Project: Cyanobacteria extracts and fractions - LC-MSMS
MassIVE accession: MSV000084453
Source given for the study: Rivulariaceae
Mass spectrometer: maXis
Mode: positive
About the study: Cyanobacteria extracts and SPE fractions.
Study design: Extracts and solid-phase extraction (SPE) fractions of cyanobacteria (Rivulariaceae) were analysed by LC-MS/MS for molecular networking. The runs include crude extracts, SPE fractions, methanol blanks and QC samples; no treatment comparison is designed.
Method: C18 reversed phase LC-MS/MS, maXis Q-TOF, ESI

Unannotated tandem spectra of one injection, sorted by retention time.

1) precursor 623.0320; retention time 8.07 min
abundant (25-100%) at m/z 477.985, 540.004, 623.032.
less abundant (5-25%) at m/z 393.962, 413.970, 415.965, 455.983, 475.988, 541.008, 558.014.

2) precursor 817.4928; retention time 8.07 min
abundant (25-100%) at m/z 817.488.
less abundant (5-25%) at m/z 184.868, 226.931, 284.802, 355.061, 515.259, 543.283, 591.500.
low abundance (0-5%) at m/z 357.062, 592.493.

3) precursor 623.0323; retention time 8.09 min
abundant (25-100%) at m/z 477.985, 540.005, 623.032.
less abundant (5-25%) at m/z 331.943, 393.962, 413.970, 415.967, 455.984, 475.989, 558.015.

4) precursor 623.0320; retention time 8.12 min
abundant (25-100%) at m/z 477.985, 540.003, 623.032.
less abundant (5-25%) at m/z 393.962, 413.968, 415.967, 455.984, 475.988, 541.008, 558.015.

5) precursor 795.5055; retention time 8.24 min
abundant (25-100%) at m/z 795.508.
less abundant (5-25%) at m/z 226.933, 333.231, 346.784, 517.278, 518.278, 519.290.
low abundance (0-5%) at m/z 145.075, 284.799, 506.670.

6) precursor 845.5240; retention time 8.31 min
abundant (25-100%) at m/z 845.523.
less abundant (5-25%) at m/z 517.273, 569.303.
low abundance (0-5%) at m/z 184.866, 495.292, 518.276, 543.290, 545.301, 570.316, 708.175.

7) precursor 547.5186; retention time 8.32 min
abundant (25-100%) at m/z 210.166, 227.195.
less abundant (5-25%) at m/z 184.867, 211.170, 530.491, 547.517.
low abundance (0-5%) at m/z 228.196.

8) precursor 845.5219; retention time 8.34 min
abundant (25-100%) at m/z 517.276, 845.524.
less abundant (5-25%) at m/z 518.280, 569.311.
low abundance (0-5%) at m/z 184.867, 243.068, 284.799, 570.312, 707.168, 709.171.

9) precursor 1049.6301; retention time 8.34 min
abundant (25-100%) at m/z 1049.629.
low abundance (0-5%) at m/z 284.801, 285.226, 336.913, 443.314, 547.639, 793.384, 794.410, 887.593.

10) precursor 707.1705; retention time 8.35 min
abundant (25-100%) at m/z 707.171.
low abundance (0-5%) at m/z 184.866, 223.044, 284.802, 299.050, 355.062, 356.053, 357.062, 362.017, 523.464.

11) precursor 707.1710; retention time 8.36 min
abundant (25-100%) at m/z 707.170.
less abundant (5-25%) at m/z 184.868.
low abundance (0-5%) at m/z 223.045, 225.049, 284.799, 299.049, 352.794, 355.057, 357.060, 446.712.

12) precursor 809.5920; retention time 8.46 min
abundant (25-100%) at m/z 206.045, 257.211, 480.289, 791.583.
less abundant (5-25%) at m/z 179.154, 184.866, 274.239, 294.265, 408.339, 568.503.

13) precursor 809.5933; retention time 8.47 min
abundant (25-100%) at m/z 179.158, 206.046, 257.212, 274.239, 480.287, 568.514, 791.574.
less abundant (5-25%) at m/z 294.267, 390.327, 809.597.

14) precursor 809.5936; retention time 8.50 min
abundant (25-100%) at m/z 206.047, 257.211, 294.266, 791.579.
less abundant (5-25%) at m/z 274.239, 480.293, 568.510, 586.516, 792.581, 809.595.

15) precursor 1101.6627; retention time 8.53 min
abundant (25-100%) at m/z 1101.664.
low abundance (0-5%) at m/z 163.035, 284.794, 313.262, 314.269, 369.784, 576.513, 821.416, 845.420, 937.605.

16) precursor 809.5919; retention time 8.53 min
abundant (25-100%) at m/z 206.046, 257.211, 480.289, 791.582.
less abundant (5-25%) at m/z 179.158, 274.238, 550.496, 568.506, 792.583, 809.588.

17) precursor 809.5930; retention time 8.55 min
abundant (25-100%) at m/z 206.046, 257.210, 274.238, 294.269, 480.294, 568.505, 791.586, 809.591.
less abundant (5-25%) at m/z 586.521, 792.583.

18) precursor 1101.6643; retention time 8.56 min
abundant (25-100%) at m/z 1101.662.
low abundance (0-5%) at m/z 338.264, 431.276, 512.723, 546.642, 796.842, 821.430.

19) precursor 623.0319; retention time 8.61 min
abundant (25-100%) at m/z 477.985, 540.004, 623.032.
less abundant (5-25%) at m/z 331.944, 393.962, 413.968, 455.981, 475.989, 541.006, 558.014.

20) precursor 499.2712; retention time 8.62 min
abundant (25-100%) at m/z 499.272.
less abundant (5-25%) at m/z 184.868, 284.806.
low abundance (0-5%) at m/z 90.943, 158.939, 162.882, 252.862, 346.777, 496.493, 497.372.

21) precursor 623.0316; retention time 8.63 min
abundant (25-100%) at m/z 477.985, 540.004, 558.016, 623.031.
less abundant (5-25%) at m/z 331.944, 393.962, 413.971, 415.965, 455.982, 475.990.

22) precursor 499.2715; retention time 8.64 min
abundant (25-100%) at m/z 184.867, 499.268.
less abundant (5-25%) at m/z 158.941, 162.885, 226.935, 252.864, 284.799.
low abundance (0-5%) at m/z 164.885, 182.874, 423.240.

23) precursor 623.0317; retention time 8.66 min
abundant (25-100%) at m/z 477.985, 540.004, 558.016, 623.032.
less abundant (5-25%) at m/z 331.942, 393.962, 413.970, 455.983, 475.989, 541.010.

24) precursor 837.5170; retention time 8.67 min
abundant (25-100%) at m/z 837.518.
less abundant (5-25%) at m/z 184.869, 226.933, 284.801, 342.763, 446.705, 509.270, 544.643, 546.649, 583.278.

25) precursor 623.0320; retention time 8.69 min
abundant (25-100%) at m/z 477.985, 540.003, 558.014, 623.032.
less abundant (5-25%) at m/z 393.963, 413.970, 415.965, 455.982, 475.989, 541.006.

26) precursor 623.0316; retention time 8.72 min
abundant (25-100%) at m/z 477.985, 540.004, 558.015, 623.032.
less abundant (5-25%) at m/z 393.962, 413.971, 415.965, 455.982, 475.990, 541.004.

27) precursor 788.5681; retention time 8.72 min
abundant (25-100%) at m/z 788.569.
less abundant (5-25%) at m/z 284.802, 346.779.
low abundance (0-5%) at m/z 184.052, 184.864, 216.904, 226.933, 285.801, 547.641, 786.029.

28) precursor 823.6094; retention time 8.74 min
abundant (25-100%) at m/z 220.063, 655.433, 656.445, 823.608.
less abundant (5-25%) at m/z 176.072, 226.930, 238.075, 284.798, 805.604, 806.592.

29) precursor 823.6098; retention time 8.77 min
abundant (25-100%) at m/z 220.063, 823.611.
less abundant (5-25%) at m/z 176.071, 226.936, 238.075, 627.423, 805.593, 806.601, 820.575, 821.562.

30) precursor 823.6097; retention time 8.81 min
abundant (25-100%) at m/z 220.064, 805.604, 823.606.
less abundant (5-25%) at m/z 176.069, 221.066, 257.211, 284.798, 627.421, 806.599, 820.582.

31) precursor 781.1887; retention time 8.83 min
abundant (25-100%) at m/z 781.189.
less abundant (5-25%) at m/z 355.056, 357.059.
low abundance (0-5%) at m/z 184.864, 216.902, 284.801, 299.058, 342.761, 356.064, 431.079.

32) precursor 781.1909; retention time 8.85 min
abundant (25-100%) at m/z 781.191.
less abundant (5-25%) at m/z 355.059, 357.058.
low abundance (0-5%) at m/z 223.047, 281.041, 299.052, 352.791, 356.063, 359.054, 373.091.

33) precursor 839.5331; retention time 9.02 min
abundant (25-100%) at m/z 839.532.
less abundant (5-25%) at m/z 511.284, 583.291.
low abundance (0-5%) at m/z 226.931, 313.263, 339.187, 512.291, 584.296, 663.501, 664.500.

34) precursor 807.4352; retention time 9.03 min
abundant (25-100%) at m/z 807.435.
less abundant (5-25%) at m/z 553.209, 581.240.
low abundance (0-5%) at m/z 107.938, 270.973, 328.309, 554.204, 582.241, 684.465, 788.788.

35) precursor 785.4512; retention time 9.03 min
abundant (25-100%) at m/z 559.431, 560.432.
less abundant (5-25%) at m/z 284.802, 323.207, 549.233, 561.438, 577.262, 782.199, 783.189, 785.457.

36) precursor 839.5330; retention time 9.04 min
abundant (25-100%) at m/z 839.533.
less abundant (5-25%) at m/z 511.286, 583.286.
low abundance (0-5%) at m/z 313.261, 483.293, 512.289, 584.290, 585.289, 663.497, 664.500.

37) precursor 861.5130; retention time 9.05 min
abundant (25-100%) at m/z 861.516.
less abundant (5-25%) at m/z 533.267, 605.270, 606.273.
low abundance (0-5%) at m/z 279.034, 373.208, 534.276, 635.464, 807.443, 844.513.

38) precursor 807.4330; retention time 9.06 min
abundant (25-100%) at m/z 807.435.
less abundant (5-25%) at m/z 553.200, 581.236, 582.242, 788.800.
low abundance (0-5%) at m/z 200.932, 226.934, 271.147, 284.796, 789.798.

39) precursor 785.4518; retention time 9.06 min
abundant (25-100%) at m/z 559.433, 560.432.
less abundant (5-25%) at m/z 216.905, 284.801, 311.246, 323.211, 561.435, 783.186, 783.433, 785.454.

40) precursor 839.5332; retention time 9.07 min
abundant (25-100%) at m/z 839.531.
less abundant (5-25%) at m/z 511.284, 583.282, 584.291.
low abundance (0-5%) at m/z 216.904, 284.798, 313.260, 483.288, 512.294, 663.488.

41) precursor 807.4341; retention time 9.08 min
abundant (25-100%) at m/z 807.435.
less abundant (5-25%) at m/z 206.046, 310.299, 328.309, 553.195, 581.241, 582.235, 788.782, 789.791.
low abundance (0-5%) at m/z 158.940.

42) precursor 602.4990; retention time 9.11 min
abundant (25-100%) at m/z 602.498.
less abundant (5-25%) at m/z 104.075, 132.074, 284.802.
low abundance (0-5%) at m/z 107.937, 190.879, 352.793, 437.191.

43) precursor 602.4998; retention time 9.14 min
abundant (25-100%) at m/z 104.076, 602.498.
low abundance (0-5%) at m/z 80.913, 86.062, 132.075, 158.938, 191.881, 226.936, 284.803, 437.187.

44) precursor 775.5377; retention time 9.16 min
abundant (25-100%) at m/z 775.536.
less abundant (5-25%) at m/z 497.305, 709.482, 710.496.
low abundance (0-5%) at m/z 107.936, 216.904, 278.271, 355.064, 498.306, 519.286.

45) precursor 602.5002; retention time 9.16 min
abundant (25-100%) at m/z 104.076, 602.499.
less abundant (5-25%) at m/z 132.075.
low abundance (0-5%) at m/z 80.912, 158.938, 190.878, 206.874, 226.936, 273.167, 284.802.

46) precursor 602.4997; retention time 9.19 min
abundant (25-100%) at m/z 602.499.
less abundant (5-25%) at m/z 104.076, 132.075.
low abundance (0-5%) at m/z 90.942, 105.078, 158.939, 184.867, 284.802, 302.816, 364.244.

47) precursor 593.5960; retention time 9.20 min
abundant (25-100%) at m/z 310.299, 311.301, 327.325.
less abundant (5-25%) at m/z 309.316, 328.329, 593.594.

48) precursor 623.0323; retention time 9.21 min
abundant (25-100%) at m/z 477.984, 540.004, 558.016, 623.032.
less abundant (5-25%) at m/z 331.943, 393.962, 415.968, 455.982, 475.992, 541.004.

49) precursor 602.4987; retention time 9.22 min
abundant (25-100%) at m/z 602.500.
less abundant (5-25%) at m/z 104.076, 132.075.
low abundance (0-5%) at m/z 80.913, 206.875, 209.056, 216.901, 284.793, 285.807, 352.787.

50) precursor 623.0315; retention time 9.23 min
abundant (25-100%) at m/z 477.984, 540.004, 558.014, 623.032.
less abundant (5-25%) at m/z 393.965, 413.971, 415.964, 455.980, 475.991, 541.007.

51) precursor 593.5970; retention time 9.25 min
abundant (25-100%) at m/z 310.299, 327.325.
less abundant (5-25%) at m/z 309.314, 311.304, 328.328, 593.596.

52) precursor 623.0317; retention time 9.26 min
abundant (25-100%) at m/z 477.986, 540.003, 558.015, 623.032.
less abundant (5-25%) at m/z 393.965, 413.969, 415.969, 455.983, 475.988, 541.005.

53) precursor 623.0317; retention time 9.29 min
abundant (25-100%) at m/z 477.988, 540.003, 558.015, 623.032.
less abundant (5-25%) at m/z 393.962, 413.968, 415.965, 455.981, 475.992, 541.003.

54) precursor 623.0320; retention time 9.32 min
abundant (25-100%) at m/z 477.986, 540.003, 558.012, 623.031.
less abundant (5-25%) at m/z 331.942, 393.964, 413.970, 415.964, 455.984, 475.988.

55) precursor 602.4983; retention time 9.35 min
abundant (25-100%) at m/z 602.498.
less abundant (5-25%) at m/z 104.076, 132.075, 145.075, 257.209, 274.240, 275.224, 294.266, 568.504, 569.513.

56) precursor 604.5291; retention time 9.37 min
abundant (25-100%) at m/z 104.076, 294.268, 602.500.
less abundant (5-25%) at m/z 81.035, 145.076, 173.108, 257.212, 274.241, 292.252, 568.508.

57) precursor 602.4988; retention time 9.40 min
abundant (25-100%) at m/z 104.076, 602.498.
less abundant (5-25%) at m/z 132.074, 257.211.
low abundance (0-5%) at m/z 105.079, 158.938, 159.092, 275.226, 294.262, 437.189.

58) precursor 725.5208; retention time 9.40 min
abundant (25-100%) at m/z 725.520.
less abundant (5-25%) at m/z 469.277, 497.307, 685.445.
low abundance (0-5%) at m/z 127.008, 226.934, 470.279, 587.548, 661.479, 686.468.

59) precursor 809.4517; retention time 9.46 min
abundant (25-100%) at m/z 809.450.
less abundant (5-25%) at m/z 553.202, 583.254.
low abundance (0-5%) at m/z 208.873, 216.904, 226.934, 252.861, 310.294, 554.211, 584.254.

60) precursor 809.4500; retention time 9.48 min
abundant (25-100%) at m/z 809.448.
less abundant (5-25%) at m/z 226.933, 553.198, 583.251.
low abundance (0-5%) at m/z 90.945, 200.935, 216.904, 231.079, 554.208, 584.255.
